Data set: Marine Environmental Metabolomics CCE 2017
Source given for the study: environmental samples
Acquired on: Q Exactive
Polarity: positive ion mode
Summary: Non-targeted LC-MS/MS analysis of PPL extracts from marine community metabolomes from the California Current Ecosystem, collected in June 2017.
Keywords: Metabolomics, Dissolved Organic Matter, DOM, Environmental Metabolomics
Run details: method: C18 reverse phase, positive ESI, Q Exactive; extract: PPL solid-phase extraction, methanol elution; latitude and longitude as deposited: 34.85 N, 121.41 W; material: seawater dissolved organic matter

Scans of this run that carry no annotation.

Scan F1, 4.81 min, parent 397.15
227.1074=458 231.1016=431 245.1170=464 273.1121=500 287.1277=751 301.1072=499 315.1223=738 315.1582=450 333.1335=908 351.1452=552 361.1282=592 361.1658=476 379.1367=865 397.1450=1000

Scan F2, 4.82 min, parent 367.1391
215.1067=393 229.1219=398 243.1012=392 257.1172=456 275.1279=460 285.1119=418 303.1226=799 303.1590=373 321.1340=423 331.1169=416 331.1546=387 349.1288=683 349.1664=423 367.1386=1000

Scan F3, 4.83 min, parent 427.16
229.1221=482 257.1177=566 275.1278=469 285.1120=561 299.1272=609 303.1223=611 317.1385=481 331.1182=663 345.1337=852 349.1247=540 363.1443=1000 391.1365=814 409.1472=541 427.1549=620

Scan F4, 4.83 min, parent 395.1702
225.1278=514 257.1175=512 271.1326=730 285.1120=562 285.1477=530 303.1226=568 313.1426=607 331.1172=715 331.1541=876 349.1285=631 359.1492=898 377.1229=651 377.1618=974 395.1732=1000

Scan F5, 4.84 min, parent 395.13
201.0911=280 215.1067=276 271.1329=369 285.1484=316 299.1275=278 303.1230=305 313.1429=461 331.1174=357 331.1543=405 349.1262=280 359.1499=510 377.1234=328 377.1625=572 395.1323=1000

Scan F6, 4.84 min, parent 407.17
283.1323=310 297.1118=251 297.1484=290 315.1227=271 315.1536=288 325.1435=271 343.1178=265 343.1549=472 361.1266=313 361.1662=307 371.1498=326 389.1149=332 389.1655=502 407.1735=1000

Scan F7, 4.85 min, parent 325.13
159.0803=359 173.0964=364 191.1064=379 201.0906=408 215.1067=493 219.1012=416 233.1163=534 247.0957=399 261.1114=594 279.1226=536 289.1071=413 307.1176=735 307.1546=386 325.1272=1000

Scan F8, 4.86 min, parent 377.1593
227.1075=452 241.1224=538 269.1174=440 287.1284=511 297.1485=540 315.1234=724 315.1591=666 329.1481=505 333.1336=660 343.1181=516 343.1555=588 347.1603=693 361.1295=881 361.1696=1000

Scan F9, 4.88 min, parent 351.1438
171.1169=312 199.1117=330 227.1070=328 241.1225=342 245.1163=306 259.1328=408 269.1170=324 273.1129=286 287.1277=691 305.1386=546 315.1225=403 333.1341=640 333.1714=292 351.1445=1000

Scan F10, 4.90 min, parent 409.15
229.1222=247 239.1069=233 257.1171=316 271.1326=237 285.1119=342 299.1277=324 327.1222=351 327.1587=272 331.1175=269 345.1337=481 363.1447=284 373.1254=381 391.1364=573 409.1487=1000

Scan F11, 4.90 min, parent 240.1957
81.0701=15 86.0601=53 87.0441=123 98.0600=32 104.0706=451 107.0854=19 109.1012=36 112.1120=55 116.0706=46 170.1176=49 172.1332=234 222.0767=16 222.1115=15 240.1958=1000

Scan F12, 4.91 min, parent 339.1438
173.0961=490 187.1116=463 215.1069=627 229.1221=654 231.1384=380 233.1165=512 247.1328=488 257.1169=506 261.1108=457 275.1277=1000 293.1384=689 303.1223=664 321.1341=886 339.1453=967

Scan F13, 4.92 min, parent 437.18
239.1070=594 241.1232=596 295.1324=629 309.1481=638 313.1434=653 327.1278=670 327.1549=666 355.1545=819 373.1248=910 373.1700=770 383.1488=639 401.1642=1000 419.1337=932 419.1820=967

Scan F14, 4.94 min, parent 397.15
173.0961=498 227.1071=500 229.1226=521 231.1014=517 245.1167=590 273.1122=593 287.1278=666 301.1066=501 315.1220=650 333.1328=1000 351.1443=619 361.1281=627 379.1359=827 397.1449=933

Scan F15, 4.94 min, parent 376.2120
93.0699=15 107.0855=30 109.0648=12 125.0959=17 153.0911=31 206.1177=169 295.1194=9 298.1795=20 316.1907=21 332.2221=44 340.1921=17 358.2024=109 359.1300=11 376.2108=1000

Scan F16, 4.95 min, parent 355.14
187.1115=501 189.0912=506 203.1073=565 231.1014=764 245.1168=648 259.0956=482 273.1120=663 277.1071=565 291.1228=1000 309.1314=607 319.1176=612 319.1541=455 337.1290=873 355.1384=571

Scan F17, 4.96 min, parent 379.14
227.1070=242 241.1223=243 269.1186=230 273.1122=214 287.1278=252 297.1482=202 315.1225=399 315.1590=313 333.1338=280 343.1179=236 343.1554=288 361.1290=350 361.1675=360 379.1388=1000

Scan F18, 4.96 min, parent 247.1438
148.1120=33 159.1167=34 174.0915=148 174.1278=108 176.1069=42 184.1120=31 200.0945=37 201.0769=30 202.1227=1000 212.1072=99 218.1052=28 229.1351=43 230.1177=309 247.1443=633

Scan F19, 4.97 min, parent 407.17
211.1123=248 241.1224=345 255.1373=265 283.1326=338 297.1485=272 315.1224=293 325.1433=306 329.1404=288 343.1551=476 361.1687=256 371.1495=339 389.1223=291 389.1634=584 407.1734=1000

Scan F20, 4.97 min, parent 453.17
109.0649=570 241.1223=469 283.1325=484 325.1436=516 329.1385=682 343.1546=604 353.1388=569 357.1331=494 371.1500=1000 389.1626=966 399.1404=526 417.1533=578 435.1680=812 447.3475=702

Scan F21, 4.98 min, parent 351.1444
199.1119=283 227.1067=321 229.1218=327 241.1223=392 245.1159=298 259.1325=364 287.1277=588 287.1639=381 305.1386=514 315.1224=358 315.1587=285 333.1339=678 333.1716=281 351.1445=1000

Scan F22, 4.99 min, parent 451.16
173.0965=161 189.0912=176 227.1071=177 281.1172=156 323.1280=175 327.1216=193 341.1387=179 369.1305=191 387.1432=307 415.1394=194 433.1432=312 433.1919=163 447.3466=234 451.1568=1000

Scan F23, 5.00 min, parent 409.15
257.1168=235 271.1329=210 285.1120=226 299.1274=295 327.1227=253 327.1595=241 331.1183=242 345.1349=436 363.1447=263 373.1245=303 373.1696=216 391.1338=413 391.1866=245 409.1483=1000

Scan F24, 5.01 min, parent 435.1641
211.1121=152 283.1321=165 297.1489=173 311.1278=192 325.1444=158 329.1377=170 343.1543=181 353.1389=214 371.1503=286 389.1624=183 399.1374=181 399.1818=163 417.1526=405 435.1698=1000

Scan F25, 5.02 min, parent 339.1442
173.0963=482 187.1115=524 215.1066=700 229.1226=581 233.1170=470 243.1016=441 247.1326=526 257.1172=514 261.1126=509 275.1278=1000 293.1381=765 303.1224=646 321.1336=972 339.1442=824

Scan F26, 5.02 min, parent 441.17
107.0853=467 109.0647=545 147.0806=468 215.1076=504 231.1005=542 299.1275=679 327.1220=534 345.1337=639 359.1490=1000 363.1456=664 377.1632=627 387.1433=469 405.1552=763 423.1737=663

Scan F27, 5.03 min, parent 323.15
157.1012=360 171.1168=372 173.0961=433 189.0912=364 203.1066=474 217.1220=542 231.1015=450 231.1374=501 259.0966=378 259.1329=670 277.1436=568 287.1274=556 305.1393=918 323.1516=1000

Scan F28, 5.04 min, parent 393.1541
89.0598=428 133.0860=240 241.1224=261 255.1378=229 269.1171=254 283.1325=315 287.1273=297 301.1430=318 311.1268=282 329.1382=508 347.1501=340 357.1333=332 375.1450=482 393.1546=1000

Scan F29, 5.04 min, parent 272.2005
94.0651=414 95.0855=69 107.0856=55 119.0855=45 121.1012=767 123.0804=329 135.1168=1000 161.1325=55 172.1120=85 179.1431=288 188.1432=31 214.1592=28 254.1902=96 272.2003=732

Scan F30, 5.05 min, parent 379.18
227.1066=529 241.1226=485 255.1375=459 269.1169=516 287.1275=645 297.1474=566 315.1221=747 315.1584=695 333.1330=673 343.1173=479 343.1544=573 361.1285=904 361.1666=718 379.1784=1000

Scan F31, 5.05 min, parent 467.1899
109.0648=704 123.0805=644 135.0806=652 189.0912=710 227.1071=722 353.1380=653 357.1333=714 385.1269=644 385.1681=829 403.1369=701 403.1833=848 431.1740=974 447.3452=1000 449.1909=868

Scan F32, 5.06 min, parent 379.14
227.1067=226 241.1223=238 269.1178=205 273.1124=177 287.1278=250 297.1481=264 301.1439=190 315.1222=369 315.1588=327 333.1336=267 343.1549=264 361.1284=384 361.1662=377 379.1379=1000

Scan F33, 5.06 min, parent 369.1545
199.1115=431 217.1223=424 227.1074=422 231.1020=519 245.1172=706 259.1324=613 273.1122=427 287.1275=648 291.1229=522 305.1378=1000 323.1491=487 333.1332=851 351.1448=915 369.1539=520

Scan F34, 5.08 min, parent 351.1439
199.1118=340 213.1274=305 217.1223=310 227.1068=361 241.1221=380 245.1158=324 259.1337=387 287.1284=545 305.1392=451 315.1230=394 315.1597=303 333.1345=676 333.1722=329 351.1450=1000

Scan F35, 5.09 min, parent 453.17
189.0909=520 241.1223=540 283.1320=542 287.1269=512 311.1273=607 329.1378=614 343.1545=678 357.1347=601 371.1486=584 389.1604=1000 407.1747=513 417.1523=861 435.1679=852 447.3483=693

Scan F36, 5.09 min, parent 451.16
237.1278=149 309.1107=147 313.1429=162 327.1234=159 341.1383=178 369.1295=207 369.1765=181 387.1382=184 405.1528=156 415.1845=156 419.1302=149 433.1407=260 447.3440=179 451.1554=1000

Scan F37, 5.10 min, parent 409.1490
271.1314=198 285.1107=197 299.1258=249 317.1370=210 327.1208=238 327.1573=200 331.1159=182 345.1318=335 345.1692=189 363.1425=244 373.1240=224 373.1679=196 391.1352=407 409.1457=1000

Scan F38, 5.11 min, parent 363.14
211.1119=197 229.1214=195 239.1071=181 243.1381=176 253.1220=182 257.1182=197 271.1330=236 299.1277=303 299.1638=251 317.1391=351 327.1593=181 345.1350=396 345.1730=245 363.1450=1000

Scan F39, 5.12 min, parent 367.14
229.1218=526 243.1016=538 257.1170=594 275.1276=583 285.1119=515 285.1480=493 289.1068=507 303.1226=914 303.1588=598 321.1337=528 331.1541=673 349.1282=846 349.1666=701 367.1372=1000

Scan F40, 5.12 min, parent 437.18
211.1132=450 253.1221=545 267.1373=484 295.1318=463 299.1273=524 313.1428=632 341.1391=470 355.1544=923 359.1507=489 373.1658=722 383.1488=499 401.1628=826 419.1309=479 419.1796=1000

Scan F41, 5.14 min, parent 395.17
229.1221=398 257.1167=420 271.1322=500 285.1119=412 285.1480=478 313.1428=603 317.1393=433 331.1176=475 331.1540=777 349.1275=428 359.1495=679 377.1218=474 377.1618=877 395.1721=1000

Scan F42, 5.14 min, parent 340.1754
80.0496=193 95.0856=364 119.0855=146 133.1012=175 161.0962=174 166.0863=151 175.1117=461 202.1224=282 203.1066=433 207.1379=208 234.1481=174 262.1428=236 294.1693=847 340.1758=1000

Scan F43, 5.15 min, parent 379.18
227.1065=471 241.1223=521 255.1017=475 255.1378=503 269.1172=516 287.1280=471 315.1227=797 315.1586=666 333.1331=600 333.1702=514 343.1547=685 361.1286=718 361.1663=753 379.1783=1000

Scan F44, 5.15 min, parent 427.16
109.0647=731 161.0963=527 173.0959=556 215.1063=587 257.1172=651 285.1115=621 303.1224=651 317.1383=583 331.1175=587 345.1334=1000 349.1281=662 363.1439=923 391.1345=793 409.1443=699

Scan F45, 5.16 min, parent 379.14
199.1119=225 241.1226=260 255.1376=251 269.1171=239 273.1120=228 287.1277=294 297.1476=243 315.1224=400 315.1587=440 333.1332=301 343.1542=377 361.1282=414 361.1669=415 379.1376=1000

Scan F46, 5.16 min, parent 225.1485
85.0285=994 99.0441=149 107.0855=131 121.1012=89 123.1168=655 125.0961=78 149.0962=73 151.0754=114 165.0911=94 167.1067=120 179.1066=72 183.1377=73 207.1380=1000 225.1484=283

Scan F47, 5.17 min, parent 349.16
157.1014=491 215.1070=540 229.1219=620 243.1010=462 243.1375=495 257.1167=557 257.1530=455 285.1123=611 285.1483=780 303.1225=710 303.1589=831 313.1433=584 331.1179=739 331.1553=1000

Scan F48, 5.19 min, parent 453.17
109.0652=540 173.0954=496 297.1480=489 325.1432=504 329.1377=544 343.1556=610 357.1335=812 371.1493=836 375.1447=598 389.1635=683 399.1385=517 417.1492=787 435.1693=924 447.3469=1000

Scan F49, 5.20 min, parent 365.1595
199.1116=316 227.1065=305 241.1218=401 255.1382=374 259.1328=334 273.1484=314 283.1325=376 287.1281=347 301.1096=307 301.1430=682 319.1541=518 329.1383=511 347.1503=831 365.1615=1000

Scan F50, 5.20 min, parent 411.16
127.0389=463 177.0047=1000 227.1068=438 241.1222=473 269.1172=473 287.1274=523 301.1424=542 315.1219=514 329.1378=746 333.1334=455 347.1489=619 357.1336=437 375.1436=635 393.1540=732

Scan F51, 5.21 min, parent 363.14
157.1013=164 211.1120=189 215.1060=173 257.1169=217 271.1328=241 299.1276=311 299.1639=174 303.1253=161 317.1383=379 327.1228=173 327.1599=229 345.1345=369 345.1713=260 363.1443=1000

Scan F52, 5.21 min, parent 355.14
189.0909=584 203.1071=608 217.1225=543 231.1013=556 245.1165=615 259.0965=462 263.1265=464 273.1135=538 277.1067=532 291.1224=1000 309.1894=950 319.1175=605 319.1546=512 337.1292=815

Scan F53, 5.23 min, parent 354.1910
88.0393=278 94.0651=122 95.0855=338 155.1067=99 216.1380=88 248.1638=80 294.1699=103 308.1849=1000 319.1544=85 322.1315=63 336.1463=126 337.1295=76 337.1615=72 354.1920=936

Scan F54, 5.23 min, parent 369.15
203.1063=452 217.1221=637 231.1014=561 241.1223=460 245.1172=732 259.1323=747 273.1118=712 277.1431=472 287.1276=868 291.1230=681 305.1382=1000 333.1330=823 351.1447=986 369.1483=687

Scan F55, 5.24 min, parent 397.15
203.1064=439 231.1014=442 241.1229=465 259.1323=466 273.1117=619 287.1270=575 315.1219=530 315.1586=536 319.1172=563 333.1326=651 333.1699=444 351.1442=495 379.1333=735 397.1447=1000

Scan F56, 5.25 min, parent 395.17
215.1064=435 243.1382=428 257.1168=494 271.1324=560 285.1483=562 299.1272=446 313.1429=599 317.1388=461 331.1540=1000 349.1649=519 359.1493=804 377.1216=462 377.1604=849 395.1712=968

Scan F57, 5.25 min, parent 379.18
227.1075=474 241.1221=515 255.1379=563 269.1166=463 269.1532=510 287.1274=560 315.1222=662 315.1583=856 333.1332=653 333.1703=489 343.1548=572 361.1281=880 361.1665=848 379.1770=1000

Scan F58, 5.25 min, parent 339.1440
173.0962=427 187.1116=558 205.1220=375 215.1070=637 229.1219=562 233.1169=467 247.1326=499 257.1171=552 261.1120=485 275.1273=896 293.1379=724 303.1223=605 321.1332=829 339.1442=1000

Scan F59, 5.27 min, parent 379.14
227.1070=220 241.1215=257 269.1189=203 273.1125=206 287.1279=251 297.1482=289 301.1436=223 315.1226=287 315.1590=368 333.1337=273 343.1549=310 361.1286=274 361.1660=352 379.1374=1000

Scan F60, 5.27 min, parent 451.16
83.0493=152 109.0649=148 327.1232=157 359.1495=162 369.1336=153 369.1719=187 387.1383=211 387.1890=188 415.1362=160 415.1824=179 433.1494=260 433.2026=165 447.3465=242 451.1537=1000

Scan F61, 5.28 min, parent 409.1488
257.1171=208 271.1328=222 285.1125=269 299.1273=244 303.1229=193 317.1387=232 327.1597=260 345.1336=309 345.1709=270 363.1426=285 373.1666=224 391.1321=324 391.1850=234 409.1477=1000

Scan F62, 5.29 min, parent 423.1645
227.1068=217 253.1226=255 271.1336=213 285.1485=223 299.1278=294 313.1428=304 327.1226=218 341.1385=321 345.1350=234 359.1497=415 377.1587=269 387.1405=426 405.1527=464 423.1672=1000

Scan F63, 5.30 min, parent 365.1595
171.1166=287 213.1278=275 227.1062=269 241.1225=319 255.1382=383 259.1327=302 273.1488=318 283.1328=333 287.1278=337 301.1434=683 319.1548=408 329.1383=464 347.1502=651 365.1608=1000

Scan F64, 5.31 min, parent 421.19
241.1225=269 269.1186=243 297.1124=246 311.1274=257 311.1637=266 329.1391=295 339.1592=246 357.1313=403 357.1731=382 375.1408=269 385.1676=387 403.1304=543 403.1859=490 421.1911=1000

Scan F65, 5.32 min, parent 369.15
203.1070=459 217.1223=546 227.1066=447 231.1021=445 245.1170=764 259.1324=715 273.1119=477 287.1275=711 291.1228=635 305.1380=1000 323.1491=489 333.1329=808 351.1426=865 369.1521=542

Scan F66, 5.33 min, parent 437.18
253.1225=500 267.1373=484 295.1325=486 299.1273=447 309.1481=471 313.1433=542 327.1591=600 341.1397=477 355.1544=846 359.1518=516 373.1684=799 383.1490=441 401.1594=997 419.1773=1000

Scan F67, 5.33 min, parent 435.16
109.0648=544 241.1232=524 311.1282=537 325.1448=683 329.1394=510 343.1568=550 353.1405=552 353.1758=508 357.1307=512 371.1475=794 371.1884=478 389.1592=603 399.1886=669 417.1527=1000

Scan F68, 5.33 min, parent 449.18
279.1372=364 297.1482=353 311.1271=354 325.1439=371 339.1593=365 343.1542=381 367.1548=603 371.1504=389 385.1662=458 403.1793=430 413.1576=554 417.1588=371 431.1753=1000 447.3502=487

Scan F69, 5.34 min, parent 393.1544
241.1226=196 255.1381=170 269.1174=209 283.1328=262 287.1278=205 301.1436=182 311.1272=219 315.1232=172 329.1384=394 329.1755=170 347.1499=276 357.1324=220 375.1432=525 393.1541=1000

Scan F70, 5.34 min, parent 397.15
227.1073=615 245.1169=605 273.1123=686 287.1276=710 315.1227=674 315.1593=694 319.1181=743 333.1328=1000 333.1707=632 351.1445=731 361.1264=641 361.1665=712 379.1322=881 379.1828=752

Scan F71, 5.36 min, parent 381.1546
173.0964=284 215.1078=311 229.1225=377 257.1173=466 271.1331=417 289.1435=320 299.1274=397 303.1229=364 317.1385=637 335.1498=404 345.1341=465 345.1709=300 363.1444=660 381.1547=1000

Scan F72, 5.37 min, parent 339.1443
173.0964=516 187.1119=448 215.1067=589 229.1225=553 233.1170=516 247.1326=465 257.1535=523 261.1117=486 275.1282=845 293.1388=597 303.1223=497 303.1587=584 321.1334=803 339.1434=1000

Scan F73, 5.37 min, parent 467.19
109.0649=811 161.0965=741 311.1276=724 325.1434=763 343.1546=736 357.1317=758 371.1505=976 385.1675=1000 389.1656=997 403.1829=967 413.1580=769 431.1748=750 447.3467=938 449.1864=874

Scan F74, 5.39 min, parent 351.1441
171.1169=298 199.1115=346 213.1275=327 227.1066=390 241.1222=322 259.1330=404 287.1276=554 287.1638=303 305.1376=479 315.1223=365 315.1587=313 333.1335=627 333.1713=303 351.1440=1000

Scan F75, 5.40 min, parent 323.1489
157.1012=347 161.0964=357 171.1168=472 189.0911=385 199.1118=366 203.1069=401 217.1225=552 231.1378=493 245.1170=483 259.1328=801 277.1437=596 287.1278=495 305.1387=833 323.1504=1000

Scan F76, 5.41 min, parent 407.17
227.1075=180 241.1225=200 255.1377=228 283.1328=224 297.1482=242 311.1277=176 315.1589=190 325.1432=263 329.1397=216 343.1544=413 361.1666=236 371.1497=303 389.1614=438 407.1707=1000

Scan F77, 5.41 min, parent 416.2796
138.1279=38 162.1277=35 177.1510=45 188.1438=44 190.1591=195 274.2163=187 317.1390=35 321.1332=43 335.1491=46 363.1443=55 380.2602=42 381.1552=66 398.2696=383 416.2850=1000

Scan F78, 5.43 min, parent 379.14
227.1073=238 241.1223=230 255.1384=250 269.1536=264 287.1279=245 297.1485=287 315.1224=266 315.1593=475 333.1328=302 333.1708=230 343.1546=394 361.1279=301 361.1661=473 379.1372=1000

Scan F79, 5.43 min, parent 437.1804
109.0647=446 119.0856=422 173.0964=443 267.1377=452 313.1432=622 327.1583=504 341.1399=543 355.1546=751 359.1499=558 373.1683=793 383.1490=432 391.1325=479 401.1583=790 419.1736=1000

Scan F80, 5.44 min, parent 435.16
199.1119=123 311.1284=187 311.1644=127 343.1556=128 353.1389=165 357.1359=154 371.1460=221 371.1907=142 389.1595=171 399.1367=129 399.1887=143 417.1487=281 417.2071=128 435.1660=1000

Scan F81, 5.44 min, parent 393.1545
241.1225=210 269.1176=177 283.1328=269 287.1277=205 301.1439=266 311.1268=182 315.1227=243 329.1387=367 347.1499=290 357.1339=221 357.1710=164 375.1446=486 375.1825=180 393.1540=1000

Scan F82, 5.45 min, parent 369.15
159.1171=410 203.1068=464 217.1228=487 227.1077=466 231.1014=467 245.1171=638 259.1329=526 273.1119=542 287.1274=742 291.1226=462 305.1377=1000 333.1329=894 351.1447=829 369.1500=425

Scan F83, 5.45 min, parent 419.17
109.0649=141 157.1015=118 267.1370=111 281.1527=130 295.1325=117 309.1478=129 313.1424=129 327.1600=128 341.1394=109 355.1544=204 373.1649=167 383.1456=134 401.1610=323 419.1706=1000

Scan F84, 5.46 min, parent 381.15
229.1224=461 243.1385=379 257.1173=503 271.1325=453 289.1432=416 299.1275=509 303.1226=430 317.1385=820 335.1487=530 345.1330=462 345.1707=359 363.1440=766 363.1822=375 381.1542=1000

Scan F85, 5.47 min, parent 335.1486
145.1013=225 157.1015=232 183.1166=223 187.1118=217 211.1119=250 215.1072=275 229.1222=394 243.1371=339 257.1154=230 271.1332=553 289.1437=524 299.1275=271 317.1387=577 335.1493=1000

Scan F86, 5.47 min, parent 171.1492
83.0856=122 89.0709=760 171.1491=1000

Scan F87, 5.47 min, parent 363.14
173.0961=184 213.1278=189 229.1225=221 257.1179=229 257.1531=200 271.1334=262 299.1278=331 299.1642=310 317.1384=372 317.1747=250 327.1600=210 345.1340=354 345.1717=349 363.1436=1000

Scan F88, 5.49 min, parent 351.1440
157.1014=277 199.1118=282 227.1068=347 241.1226=317 245.1166=324 259.1322=344 273.1124=283 287.1277=520 305.1379=437 315.1220=291 315.1588=324 333.1330=510 333.1699=356 351.1438=1000

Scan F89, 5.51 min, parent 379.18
241.1224=531 255.1377=402 269.1512=429 287.1278=434 297.1479=479 301.1435=431 315.1223=557 315.1586=643 333.1328=476 333.1715=472 343.1549=608 361.1276=549 361.1660=860 379.1766=1000

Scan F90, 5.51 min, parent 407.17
157.1017=230 241.1227=255 255.1379=302 283.1330=359 297.1480=343 301.1432=237 315.1585=330 325.1433=404 329.1379=272 343.1545=443 361.1667=334 371.1477=415 389.1606=551 407.1707=1000

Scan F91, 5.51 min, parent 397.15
96.0809=521 109.0650=523 173.0961=458 203.1070=450 245.1173=510 273.1123=476 315.1585=741 333.1333=570 333.1703=454 351.1441=447 361.1282=456 361.1660=514 379.1346=778 397.1465=1000
